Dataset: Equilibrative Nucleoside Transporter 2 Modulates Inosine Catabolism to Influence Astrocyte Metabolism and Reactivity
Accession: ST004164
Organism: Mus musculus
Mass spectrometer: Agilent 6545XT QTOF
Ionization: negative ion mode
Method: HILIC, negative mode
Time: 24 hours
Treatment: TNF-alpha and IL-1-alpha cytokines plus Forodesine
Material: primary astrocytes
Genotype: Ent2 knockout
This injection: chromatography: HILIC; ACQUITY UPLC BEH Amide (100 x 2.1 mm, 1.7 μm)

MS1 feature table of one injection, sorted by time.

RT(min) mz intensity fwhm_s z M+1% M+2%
13.12 78.0 3.0e2 2 - - -
13.17 483.4 3.3e2 4 - - -
13.18 231.0 2.8e2 6 - - -
13.28 283.3 2.8e2 3 - - -
13.31 131.0 3.4e2 11 - - -
13.33 281.0 2.8e2 4 - - -
13.43 483.7 2.5e2 6 - - -
13.45 231.0 3.4e2 13 - - -
13.53 283.3 2.6e2 2 - - -
13.69 83.0 3.4e2 18 - - -
13.74 121.0 2.9e2 2 - - -
13.74 113.0 2.6e2 7 - - -
13.82 69.0 3.3e2 5 - - -
13.92 157.0 2.9e2 6 - - -
13.96 69.0 3.1e2 6 - - -
14.04 83.0 3.2e2 7 - - -
14.04 217.0 2.4e2 4 - - -
14.17 157.0 3.7e2 12 - - -
14.23 201.0 3.0e2 6 - - -
14.25 231.0 3.7e2 40 - - -
14.48 83.0 3.0e2 6 - - -
14.49 231.0 2.8e2 5 - - -
14.52 281.0 2.6e2 5 - - -
14.68 83.0 2.6e2 5 - - -
14.83 231.0 2.8e2 5 - - -
14.92 69.0 3.2e2 2 - - -
15.01 121.0 2.7e2 4 - - -
15.21 113.0 3.1e2 4 - - -
15.27 157.0 3.6e2 14 - - -
15.32 231.0 3.1e2 8 - - -
15.35 121.0 2.9e2 5 - - -
15.51 113.0 3.1e2 5 - - -
15.71 157.0 3.3e2 29 - - -
15.71 83.0 2.5e2 4 - - -
15.75 117.0 2.3e2 4 - - -
15.83 87.0 3.0e2 3 - - -
15.86 131.0 2.5e2 5 - - -
